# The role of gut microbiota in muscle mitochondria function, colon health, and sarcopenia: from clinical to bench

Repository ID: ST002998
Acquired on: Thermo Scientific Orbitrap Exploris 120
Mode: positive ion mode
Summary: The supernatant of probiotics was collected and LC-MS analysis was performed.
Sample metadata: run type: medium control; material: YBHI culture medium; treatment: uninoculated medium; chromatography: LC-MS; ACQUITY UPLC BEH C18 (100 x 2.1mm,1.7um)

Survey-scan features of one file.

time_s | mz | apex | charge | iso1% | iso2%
256 | 717.3 | 1.0e6 | - | - | -
256 | 302.2 | 1.0e6 | - | - | -
256 | 533.3 | 1.0e6 | - | - | -
256 | 521.8 | 8.8e5 | - | - | -
256 | 310.2 | 8.5e5 | - | - | -
256 | 313.0 | 6.1e5 | - | - | -
256 | 312.2 | 5.9e5 | - | - | -
256 | 533.8 | 5.3e5 | - | - | -
256 | 274.1 | 5.1e5 | - | - | -
256 | 926.4 | 4.4e5 | 1 | 58 | -
256 | 558.2 | 4.2e5 | - | - | -
256 | 616.3 | 4.0e5 | - | - | -
256 | 1023.4 | 3.9e5 | - | - | -
256 | 678.3 | 3.4e5 | - | - | -
256 | 914.4 | 3.3e5 | - | - | -
256 | 790.4 | 3.3e5 | - | - | -
256 | 818.4 | 3.2e5 | - | - | -
256 | 722.9 | 3.2e5 | - | - | -
256 | 514.2 | 3.1e5 | - | - | -
256 | 678.8 | 2.4e5 | - | - | -
256 | 555.3 | 2.3e5 | - | - | -
256 | 651.3 | 2.3e5 | - | - | -
257 | 497.7 | 1.5e6 | 1 | 11 | -
257 | 333.2 | 1.3e6 | - | - | -
257 | 301.2 | 1.1e6 | - | - | -
257 | 403.1 | 7.1e5 | - | - | -
257 | 443.3 | 6.2e5 | - | - | -
257 | 424.2 | 5.4e5 | - | - | -
257 | 654.1 | 5.0e5 | 1 | 30 | -
257 | 497.3 | 4.9e5 | - | - | -
257 | 589.3 | 4.7e5 | 1 | 40 | -
257 | 588.8 | 2.5e5 | - | - | -
257 | 331.2 | 1.0e6 | - | - | -
257 | 296.2 | 9.4e5 | - | - | -
257 | 599.3 | 8.8e5 | - | - | -
257 | 255.1 | 8.1e5 | - | - | -
257 | 542.3 | 8.1e5 | - | - | -
257 | 330.2 | 7.6e5 | - | - | -
257 | 502.2 | 7.6e5 | - | - | -
257 | 862.4 | 6.5e5 | 1 | 44 | -
257 | 223.1 | 5.7e5 | - | - | -
257 | 697.3 | 5.7e5 | 1 | 34 | -
257 | 758.4 | 4.7e5 | - | - | -
257 | 343.2 | 4.1e5 | - | - | -
257 | 713.3 | 3.7e5 | 1 | 56 | -
257 | 908.4 | 3.6e5 | - | - | -
257 | 614.3 | 2.7e5 | - | - | -
258 | 262.1 | 3.5e6 | - | - | -
258 | 722.3 | 2.9e6 | 1 | 34 | 12
258 | 808.4 | 1.4e6 | - | - | -
258 | 518.2 | 1.1e6 | - | - | -
258 | 618.3 | 9.6e5 | - | - | -
258 | 709.3 | 9.4e5 | 1 | 37 | 14
258 | 810.3 | 9.4e5 | 1 | 33 | -
258 | 287.2 | 8.4e5 | - | - | -
258 | 402.2 | 7.6e5 | - | - | -
258 | 356.1 | 7.2e5 | - | - | -
258 | 372.2 | 6.6e5 | - | - | -
258 | 371.7 | 6.2e5 | - | - | -
258 | 588.3 | 4.6e5 | - | - | -
258 | 655.3 | 4.0e5 | - | - | -
258 | 444.2 | 4.0e5 | - | - | -
258 | 298.2 | 3.7e5 | - | - | -
258 | 307.1 | 3.0e5 | - | - | -
258 | 677.3 | 2.7e5 | - | - | -
258 | 357.7 | 2.7e5 | - | - | -
258 | 428.2 | 2.5e5 | 1 | 37 | -
259 | 1096.5 | 2.3e6 | 1 | 54 | -
259 | 1136.5 | 1.6e6 | 1 | 49 | 19
259 | 377.2 | 1.3e6 | - | - | -
259 | 378.2 | 8.2e5 | - | - | -
259 | 488.1 | 6.1e5 | - | - | -
259 | 395.2 | 5.2e5 | - | - | -
259 | 485.2 | 4.0e5 | - | - | -
259 | 426.2 | 3.7e5 | - | - | -
259 | 434.2 | 2.9e5 | - | - | -
259 | 606.3 | 3.8e6 | 1 | 28 | -
259 | 631.3 | 3.4e6 | 1 | 32 | -
259 | 257.2 | 3.2e6 | - | - | -
259 | 641.3 | 1.9e6 | 1 | 35 | -
259 | 289.2 | 1.7e6 | - | - | -
259 | 419.2 | 1.2e6 | - | - | -
259 | 346.2 | 1.2e6 | - | - | -
259 | 233.1 | 1.1e6 | - | - | -
259 | 390.2 | 8.5e5 | - | - | -
259 | 752.3 | 8.2e5 | - | - | -
259 | 507.2 | 6.2e5 | 1 | 28 | -
259 | 696.4 | 5.0e5 | - | - | -
259 | 299.1 | 3.7e5 | - | - | -
259 | 727.4 | 3.2e5 | 1 | 64 | -
259 | 918.1 | 2.8e5 | - | - | -
259 | 558.3 | 2.4e5 | - | - | -
259 | 579.8 | 2.3e5 | - | - | -
259 | 563.3 | 2.3e5 | - | - | -
259 | 530.3 | 2.2e5 | - | - | -
260 | 348.1 | 3.4e6 | - | - | -
260 | 548.3 | 3.3e6 | 1 | 29 | 19
260 | 693.3 | 1.8e6 | 1 | 32 | -
260 | 566.3 | 8.9e5 | 1 | 31 | -
260 | 572.3 | 8.8e5 | - | - | -
